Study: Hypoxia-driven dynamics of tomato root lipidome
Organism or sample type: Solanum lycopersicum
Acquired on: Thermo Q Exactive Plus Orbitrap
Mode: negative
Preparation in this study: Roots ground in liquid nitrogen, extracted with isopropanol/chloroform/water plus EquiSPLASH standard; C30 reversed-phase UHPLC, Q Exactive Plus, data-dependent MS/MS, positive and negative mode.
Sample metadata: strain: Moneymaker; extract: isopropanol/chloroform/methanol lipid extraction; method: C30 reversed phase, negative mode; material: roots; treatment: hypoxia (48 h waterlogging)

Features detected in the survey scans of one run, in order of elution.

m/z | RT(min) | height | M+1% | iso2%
113.023 | 11.44 | 1.7e5 | - | -
112.988 | 11.44 | 1.5e5 | - | -
112.987 | 11.44 | 1.3e5 | - | -
194.081 | 11.44 | 7.8e4 | - | -
342.855 | 11.44 | 6.0e4 | - | -
113.987 | 11.45 | 4.6e5 | - | -
796.513 | 11.45 | 2.3e5 | 41 | 21
257.908 | 11.45 | 6.2e4 | - | -
162.892 | 11.45 | 6.1e4 | - | -
770.498 | 11.46 | 1.0e5 | 48 | 17
248.960 | 11.46 | 1.3e5 | - | -
682.487 | 11.46 | 8.4e4 | - | -
112.946 | 11.47 | 1.0e5 | - | -
146.922 | 11.48 | 1.1e5 | - | -
113.023 | 11.50 | 1.1e5 | - | -
146.922 | 11.53 | 1.0e5 | - | -
113.023 | 11.55 | 8.0e4 | - | -
100.932 | 11.58 | 4.0e5 | - | -
156.980 | 11.61 | 1.5e5 | - | -
889.530 | 11.61 | 7.1e4 | 65 | 16
146.922 | 11.68 | 9.6e4 | - | -
830.573 | 11.68 | 8.1e4 | 17 | -
829.569 | 11.71 | 4.5e5 | - | -
889.530 | 11.76 | 8.2e4 | 48 | 11
116.919 | 11.76 | 2.8e5 | - | -
985.610 | 11.79 | 4.5e5 | 57 | 21
146.922 | 11.80 | 9.5e4 | - | -
959.595 | 11.81 | 4.3e5 | 56 | 19
856.525 | 11.82 | 8.2e4 | 70 | 25
719.487 | 11.83 | 1.7e5 | 46 | 13
113.023 | 11.83 | 1.0e5 | - | -
112.980 | 11.86 | 8.0e4 | - | -
145.922 | 11.86 | 2.6e5 | - | -
226.978 | 11.86 | 6.6e4 | - | -
669.450 | 11.87 | 3.7e5 | 39 | 11
741.471 | 11.87 | 1.0e5 | 49 | 17
784.513 | 11.89 | 2.8e5 | 51 | 11
113.024 | 11.89 | 8.0e4 | - | -
715.456 | 11.89 | 6.0e4 | - | -
814.561 | 11.90 | 6.6e4 | 47 | -
149.936 | 11.91 | 3.1e5 | - | -
467.329 | 11.91 | 8.9e4 | 36 | 32
840.545 | 11.92 | 3.3e5 | 45 | 12
886.535 | 11.92 | 3.3e5 | 60 | 24
726.550 | 11.92 | 1.1e5 | 57 | 17
697.472 | 11.92 | 9.0e4 | - | -
767.531 | 11.95 | 1.4e5 | - | -
859.534 | 11.97 | 3.8e5 | 53 | 17
758.498 | 11.97 | 2.6e5 | 47 | -
113.925 | 11.97 | 1.6e5 | - | -
133.922 | 11.97 | 1.3e5 | - | -
146.922 | 11.97 | 1.1e5 | - | -
112.945 | 11.97 | 8.5e4 | - | -
768.536 | 11.97 | 7.4e4 | - | -
156.980 | 12.02 | 2.7e5 | - | -
145.922 | 12.02 | 2.4e5 | - | -
133.922 | 12.02 | 1.3e5 | - | -
951.234 | 12.05 | 1.4e5 | 84 | 74
146.922 | 12.05 | 1.0e5 | - | -
134.894 | 12.10 | 2.6e5 | - | -
145.922 | 12.10 | 2.3e5 | - | -
146.922 | 12.12 | 1.0e5 | - | -
134.893 | 12.14 | 3.4e5 | - | -
136.890 | 12.15 | 1.2e5 | - | -
838.433 | 12.15 | 8.2e4 | 53 | -
829.566 | 12.18 | 1.6e5 | 25 | -
561.523 | 12.18 | 6.9e4 | 48 | -
134.893 | 12.19 | 2.8e5 | - | -
100.932 | 12.20 | 4.3e5 | - | -
145.922 | 12.22 | 2.3e5 | 10 | -
760.557 | 12.22 | 1.1e5 | 37 | -
831.530 | 12.22 | 6.4e4 | 57 | -
845.427 | 12.25 | 1.9e5 | 54 | 16
113.925 | 12.26 | 1.3e5 | - | -
598.505 | 12.28 | 2.0e5 | 41 | 9
782.638 | 12.29 | 5.1e5 | 45 | -
146.922 | 12.29 | 1.0e5 | - | -
145.922 | 12.30 | 2.8e5 | - | -
112.980 | 12.30 | 8.4e4 | - | -
742.502 | 12.31 | 1.9e5 | 46 | 12
666.492 | 12.31 | 9.1e4 | - | -
784.645 | 12.31 | 6.0e4 | - | -
595.421 | 12.32 | 2.1e5 | 38 | -
100.924 | 12.32 | 7.4e4 | - | -
405.337 | 12.34 | 4.4e5 | 29 | -
145.930 | 12.34 | 7.4e4 | - | -
753.541 | 12.35 | 3.6e5 | 44 | 12
145.049 | 12.35 | 2.0e5 | - | -
146.922 | 12.35 | 1.0e5 | - | -
519.330 | 12.35 | 6.3e4 | 33 | -
664.477 | 12.38 | 2.0e5 | 39 | -
596.489 | 12.38 | 1.4e5 | 37 | -
710.466 | 12.38 | 1.2e5 | 48 | -
112.946 | 12.38 | 7.0e4 | - | -
113.023 | 12.40 | 1.2e5 | - | -
756.518 | 12.40 | 9.8e4 | 49 | 14
771.518 | 12.42 | 1.4e5 | - | -
112.980 | 12.42 | 1.0e5 | - | -
112.981 | 12.42 | 8.1e4 | - | -
835.558 | 12.42 | 7.2e4 | 41 | 16
113.987 | 12.49 | 3.7e5 | - | -
973.610 | 12.49 | 2.5e5 | 54 | 19
231.931 | 12.49 | 1.5e5 | - | -
756.563 | 12.49 | 1.2e5 | 52 | 12
113.023 | 12.50 | 1.7e5 | - | -
158.990 | 12.50 | 7.1e4 | - | -
870.540 | 12.50 | 6.9e4 | 62 | 27
824.549 | 12.51 | 6.1e4 | 50 | -
142.928 | 12.52 | 1.9e5 | - | -
112.945 | 12.52 | 1.2e5 | - | -
707.487 | 12.52 | 1.1e5 | - | -
859.534 | 12.53 | 3.3e5 | 45 | 17
776.545 | 12.54 | 2.0e5 | 55 | 17
112.980 | 12.54 | 1.4e5 | - | -
113.987 | 12.57 | 4.5e5 | - | -
112.987 | 12.57 | 1.1e5 | - | -
112.980 | 12.58 | 1.5e5 | - | -
798.528 | 12.59 | 7.3e4 | 43 | -
101.932 | 12.61 | 1.6e5 | 7 | -
213.910 | 12.61 | 7.2e4 | 18 | -
145.922 | 12.62 | 5.1e5 | - | -
156.980 | 12.62 | 4.3e5 | - | -
226.978 | 12.62 | 3.7e5 | 6 | -
149.936 | 12.62 | 3.6e5 | - | -
117.927 | 12.62 | 3.4e5 | 10 | 4
142.928 | 12.62 | 2.3e5 | - | -
133.922 | 12.62 | 2.3e5 | - | -
117.918 | 12.62 | 1.7e5 | - | -
114.933 | 12.62 | 1.6e5 | - | -
145.930 | 12.62 | 1.4e5 | - | -
148.918 | 12.62 | 7.1e4 | - | -
173.925 | 12.62 | 5.9e4 | - | -
113.925 | 12.63 | 2.9e5 | - | -
764.523 | 12.63 | 1.4e5 | 45 | -
786.573 | 12.63 | 1.0e5 | 42 | 14
781.547 | 12.63 | 6.1e4 | 49 | -
130.928 | 12.66 | 1.0e5 | - | -
224.880 | 12.66 | 6.4e4 | - | -
258.901 | 12.67 | 3.0e5 | - | -
218.877 | 12.67 | 6.4e4 | - | -
773.516 | 12.68 | 1.3e5 | 29 | 7
113.023 | 12.68 | 1.6e5 | - | -
131.914 | 12.68 | 1.1e5 | 14 | -
259.901 | 12.68 | 7.2e4 | - | -
118.923 | 12.69 | 1.7e5 | - | -
117.918 | 12.69 | 1.5e5 | - | -
683.465 | 12.69 | 1.3e5 | - | -
200.858 | 12.69 | 1.1e5 | - | -
739.540 | 12.69 | 1.1e5 | - | -
136.890 | 12.69 | 7.2e4 | - | -
752.523 | 12.70 | 4.0e5 | 45 | 12
117.935 | 12.70 | 4.0e5 | - | -
189.920 | 12.70 | 3.7e5 | - | -
772.513 | 12.70 | 2.9e5 | - | -
121.028 | 12.70 | 2.1e5 | 9 | -
113.023 | 12.70 | 1.7e5 | - | -
784.513 | 12.70 | 1.6e5 | 52 | -
112.980 | 12.70 | 1.5e5 | - | -
219.878 | 12.70 | 9.8e4 | - | -
221.878 | 12.70 | 6.9e4 | - | -
100.924 | 12.71 | 1.4e5 | - | -
160.917 | 12.71 | 1.0e5 | - | -
118.925 | 12.71 | 9.8e4 | - | -
160.978 | 12.71 | 8.4e4 | - | -
162.892 | 12.71 | 6.0e4 | 20 | -
793.514 | 12.72 | 1.6e5 | 47 | 19
567.426 | 12.72 | 6.4e4 | 42 | -
681.420 | 12.74 | 6.1e4 | - | -
248.960 | 12.76 | 1.0e5 | - | -
100.932 | 12.81 | 4.0e5 | - | -
112.980 | 12.86 | 6.3e4 | - | -
891.544 | 12.90 | 6.5e4 | 55 | -
728.515 | 12.91 | 1.3e5 | - | -
475.379 | 12.91 | 7.5e4 | 39 | -
113.023 | 12.92 | 7.1e4 | - | -
764.546 | 12.93 | 1.1e5 | 52 | -
760.521 | 12.95 | 4.8e5 | 27 | 6
116.919 | 13.04 | 1.6e5 | - | -
689.495 | 13.04 | 1.4e5 | - | -
113.023 | 13.04 | 8.2e4 | - | -
891.544 | 13.05 | 7.7e4 | 67 | 18
767.531 | 13.06 | 6.8e4 | 48 | -
688.492 | 13.06 | 4.3e5 | - | -
797.542 | 13.10 | 6.3e4 | 54 | 16
116.919 | 13.11 | 2.0e5 | - | -
100.932 | 13.13 | 3.7e5 | - | -
831.585 | 13.16 | 1.7e5 | 17 | -
146.922 | 13.16 | 1.2e5 | - | -
100.932 | 13.18 | 3.9e5 | - | -
790.560 | 13.19 | 2.9e5 | 51 | -
159.974 | 13.20 | 2.8e5 | - | -
145.049 | 13.20 | 1.6e5 | - | -
113.987 | 13.21 | 2.8e5 | - | -
836.537 | 13.21 | 3.2e5 | - | -
565.509 | 13.21 | 9.0e4 | - | -
645.532 | 13.22 | 2.1e5 | - | -
397.368 | 13.22 | 1.1e5 | 33 | -
529.531 | 13.22 | 9.3e4 | 41 | -
116.919 | 13.23 | 2.2e5 | - | -
574.532 | 13.24 | 5.0e5 | - | -
149.936 | 13.24 | 3.2e5 | - | -
642.520 | 13.24 | 1.7e5 | - | -
156.980 | 13.24 | 1.5e5 | - | -
592.529 | 13.24 | 1.4e5 | 33 | 8
837.540 | 13.24 | 9.9e4 | 20 | -
159.974 | 13.26 | 3.4e5 | - | -
717.471 | 13.26 | 1.3e5 | 48 | 15
600.521 | 13.26 | 7.8e4 | 44 | -
987.626 | 13.27 | 2.0e5 | 53 | 17
113.925 | 13.27 | 1.1e5 | - | -
113.023 | 13.29 | 1.4e5 | - | -
112.944 | 13.29 | 8.7e4 | - | -
786.573 | 13.29 | 8.4e4 | 59 | 14
116.919 | 13.30 | 2.9e5 | - | -
145.922 | 13.30 | 2.1e5 | - | -
112.980 | 13.30 | 1.1e5 | - | -
226.978 | 13.30 | 9.9e4 | - | -
112.987 | 13.30 | 8.4e4 | - | -
113.987 | 13.31 | 3.0e5 | - | -
112.945 | 13.31 | 9.9e4 | - | -
697.482 | 13.31 | 8.1e4 | 46 | -
145.922 | 13.32 | 2.2e5 | 12 | -
580.494 | 13.32 | 1.1e5 | 39 | -
158.990 | 13.32 | 6.9e4 | - | -
812.545 | 13.33 | 8.3e4 | 50 | -
113.987 | 13.34 | 2.6e5 | - | -
146.922 | 13.34 | 9.9e4 | - | -
100.924 | 13.34 | 6.8e4 | - | -
112.981 | 13.34 | 6.7e4 | - | -
145.049 | 13.37 | 1.6e5 | - | -
113.023 | 13.39 | 8.3e4 | - | -
221.878 | 13.42 | 6.4e4 | - | -
797.604 | 13.43 | 4.9e5 | 46 | 12
149.936 | 13.43 | 3.0e5 | - | -
145.049 | 13.43 | 1.7e5 | - | -
807.530 | 13.43 | 8.7e4 | 53 | 21
131.070 | 13.43 | 6.3e4 | - | -
143.070 | 13.43 | 6.1e4 | - | -
218.877 | 13.43 | 5.9e4 | - | -
116.919 | 13.44 | 3.4e5 | - | -
156.980 | 13.44 | 2.4e5 | - | -
134.893 | 13.44 | 1.6e5 | - | -
133.922 | 13.44 | 1.2e5 | - | -
814.433 | 13.44 | 1.0e5 | - | -
219.878 | 13.44 | 9.5e4 | - | -
598.505 | 13.44 | 6.7e4 | - | -
662.500 | 13.44 | 6.3e4 | 52 | 13
146.922 | 13.46 | 1.1e5 | - | -
220.877 | 13.46 | 1.0e5 | - | -
113.023 | 13.47 | 8.6e4 | - | -
100.932 | 13.48 | 5.2e5 | - | -
145.922 | 13.48 | 2.2e5 | - | -
862.552 | 13.48 | 7.2e4 | - | -
222.878 | 13.50 | 1.5e5 | - | -
113.023 | 13.50 | 9.3e4 | - | -
854.592 | 13.50 | 8.8e4 | 62 | 19
224.880 | 13.50 | 6.1e4 | - | -
216.879 | 13.50 | 1.0e5 | - | -
146.922 | 13.53 | 8.5e4 | - | -
718.520 | 13.53 | 6.1e4 | - | -
863.437 | 13.57 | 8.8e4 | - | -
112.980 | 13.63 | 7.4e4 | - | -
145.922 | 13.64 | 1.8e5 | - | -
113.023 | 13.66 | 1.2e5 | - | -
819.585 | 13.67 | 1.4e5 | 16 | -
830.583 | 13.67 | 9.4e4 | - | -
112.945 | 13.67 | 8.0e4 | - | -
112.980 | 13.68 | 9.1e4 | - | -
146.922 | 13.71 | 1.1e5 | - | -
702.508 | 13.71 | 8.4e4 | - | -
112.945 | 13.71 | 7.7e4 | - | -
112.981 | 13.71 | 6.1e4 | - | -
112.980 | 13.72 | 8.7e4 | - | -
773.534 | 13.76 | 3.4e5 | 46 | 14
861.550 | 13.78 | 3.8e5 | 48 | 14
975.626 | 13.78 | 2.3e5 | 57 | 17
113.023 | 13.78 | 1.0e5 | - | -
112.980 | 13.78 | 8.9e4 | - | -
145.922 | 13.84 | 2.3e5 | - | -
248.960 | 13.84 | 1.3e5 | - | -
113.023 | 13.84 | 1.2e5 | - | -
800.545 | 13.84 | 1.1e5 | - | -
987.626 | 13.86 | 9.3e4 | 58 | 18
113.987 | 13.90 | 3.1e5 | - | -
112.980 | 13.91 | 1.1e5 | - | -
843.595 | 13.92 | 4.3e5 | 32 | -
112.989 | 13.92 | 7.2e4 | - | -
849.550 | 13.93 | 2.8e5 | 54 | 18
145.049 | 13.93 | 1.8e5 | - | -
146.922 | 13.93 | 1.2e5 | - | -
837.573 | 13.97 | 9.0e4 | - | -
708.546 | 13.98 | 9.0e4 | - | -
443.353 | 13.99 | 8.0e4 | 37 | -
112.980 | 14.00 | 1.4e5 | - | -
149.936 | 14.01 | 3.7e5 | - | -
766.539 | 14.01 | 3.5e5 | 49 | 11
113.023 | 14.01 | 2.0e5 | - | -
686.485 | 14.01 | 8.3e4 | - | -
226.978 | 14.03 | 3.6e5 | 5 | -
258.901 | 14.03 | 1.5e5 | - | -
145.930 | 14.04 | 1.1e5 | - | -
160.917 | 14.04 | 8.2e4 | - | -
145.922 | 14.05 | 4.3e5 | - | -
786.529 | 14.05 | 3.4e5 | 49 | 11
156.980 | 14.05 | 3.4e5 | 4 | 25
117.927 | 14.05 | 3.1e5 | 8 | 5
113.925 | 14.05 | 2.3e5 | - | -
685.481 | 14.05 | 1.9e5 | - | -
160.973 | 14.05 | 1.8e5 | 8 | -
100.924 | 14.05 | 1.3e5 | - | -
200.858 | 14.05 | 6.8e4 | - | -
101.932 | 14.07 | 1.3e5 | - | -
130.928 | 14.07 | 8.0e4 | - | -
113.023 | 14.07 | 1.6e5 | - | -
145.049 | 14.10 | 1.8e5 | - | -
213.910 | 14.10 | 6.6e4 | - | -
680.508 | 14.10 | 6.2e4 | - | -
149.936 | 14.11 | 3.1e5 | - | -
112.945 | 14.12 | 1.3e5 | - | -
116.920 | 14.15 | 4.0e5 | - | -
145.930 | 14.18 | 1.1e5 | - | -
136.890 | 14.18 | 6.7e4 | - | -
134.893 | 14.21 | 2.1e5 | - | -
451.416 | 14.21 | 1.1e5 | 35 | -
735.518 | 14.22 | 4.4e5 | 44 | 12
112.980 | 14.22 | 1.2e5 | - | -
146.922 | 14.24 | 1.0e5 | - | -
112.981 | 14.31 | 1.0e5 | - | -
702.508 | 14.33 | 3.2e5 | 43 | -
773.534 | 14.33 | 1.8e5 | 44 | 13
567.382 | 14.33 | 1.6e5 | - | -
778.560 | 14.33 | 9.4e4 | 38 | 11
766.539 | 14.34 | 9.0e4 | - | -
145.922 | 14.37 | 3.5e5 | - | -
113.987 | 14.38 | 4.5e5 | - | -
226.978 | 14.38 | 2.1e5 | 6 | -
145.049 | 14.38 | 2.0e5 | - | -
113.023 | 14.38 | 1.7e5 | - | -
103.039 | 14.38 | 1.1e5 | - | -
146.922 | 14.42 | 1.2e5 | - | -
754.539 | 14.42 | 3.9e5 | 47 | 13
799.558 | 14.42 | 3.9e5 | 44 | 15
761.534 | 14.42 | 2.4e5 | 48 | 14
113.023 | 14.42 | 1.7e5 | - | -
582.510 | 14.42 | 6.3e4 | 47 | -
650.498 | 14.43 | 7.1e4 | 43 | -
112.946 | 14.44 | 1.1e5 | - | -
112.980 | 14.45 | 1.4e5 | - | -
411.384 | 14.45 | 2.2e5 | 30 | 7
112.980 | 14.46 | 1.3e5 | - | -
113.022 | 14.48 | 1.3e5 | - | -
843.595 | 14.49 | 7.0e4 | - | -
112.945 | 14.50 | 1.1e5 | - | -
431.353 | 14.50 | 7.7e4 | 37 | -
842.591 | 14.51 | 1.4e5 | - | -
601.343 | 14.54 | 1.6e5 | 36 | 68
113.023 | 14.54 | 1.4e5 | - | -
113.987 | 14.60 | 3.9e5 | - | -
112.981 | 14.60 | 8.0e4 | - | -
893.560 | 14.61 | 8.9e4 | - | -
963.626 | 14.62 | 2.6e5 | 54 | 19
825.573 | 14.63 | 3.1e5 | 51 | 15
587.468 | 14.66 | 3.2e5 | 44 | 10
112.980 | 14.66 | 1.4e5 | - | -
113.987 | 14.70 | 4.5e5 | - | -
145.922 | 14.71 | 2.9e5 | - | -
112.980 | 14.71 | 1.5e5 | - | -
146.922 | 14.75 | 1.1e5 | - | -
479.374 | 14.77 | 9.8e4 | - | -
103.039 | 14.77 | 1.2e5 | - | -
180.972 | 14.77 | 7.4e4 | - | -
145.049 | 14.78 | 1.8e5 | - | -
113.024 | 14.78 | 1.3e5 | - | -
112.980 | 14.79 | 1.3e5 | - | -
248.960 | 14.80 | 2.6e5 | - | -
113.987 | 14.82 | 4.6e5 | - | -
989.642 | 14.82 | 2.3e5 | 57 | -
112.945 | 14.82 | 1.7e5 | - | -
146.921 | 14.84 | 1.0e5 | - | -
112.980 | 14.85 | 1.8e5 | - | -
112.946 | 14.85 | 1.6e5 | - | -
158.990 | 14.85 | 1.0e5 | - | -
149.936 | 14.88 | 3.6e5 | 3 | -
113.024 | 14.88 | 2.2e5 | - | -
114.988 | 14.88 | 1.2e5 | - | -
690.508 | 14.88 | 9.8e4 | 49 | 12
812.545 | 14.89 | 2.8e5 | 52 | 20
593.351 | 14.89 | 1.5e5 | 42 | 15
113.987 | 14.90 | 5.4e5 | - | -
100.924 | 14.90 | 1.5e5 | - | -
145.930 | 14.90 | 1.5e5 | - | -
112.981 | 14.90 | 1.4e5 | - | -
173.925 | 14.90 | 7.3e4 | - | -
271.016 | 14.90 | 5.9e4 | - | -
673.481 | 14.90 | 5.9e4 | - | -
189.920 | 14.91 | 3.8e5 | - | -
114.933 | 14.91 | 1.7e5 | - | -
200.858 | 14.91 | 1.3e5 | - | -
213.910 | 14.91 | 1.1e5 | 14 | -
221.878 | 14.91 | 9.1e4 | - | -
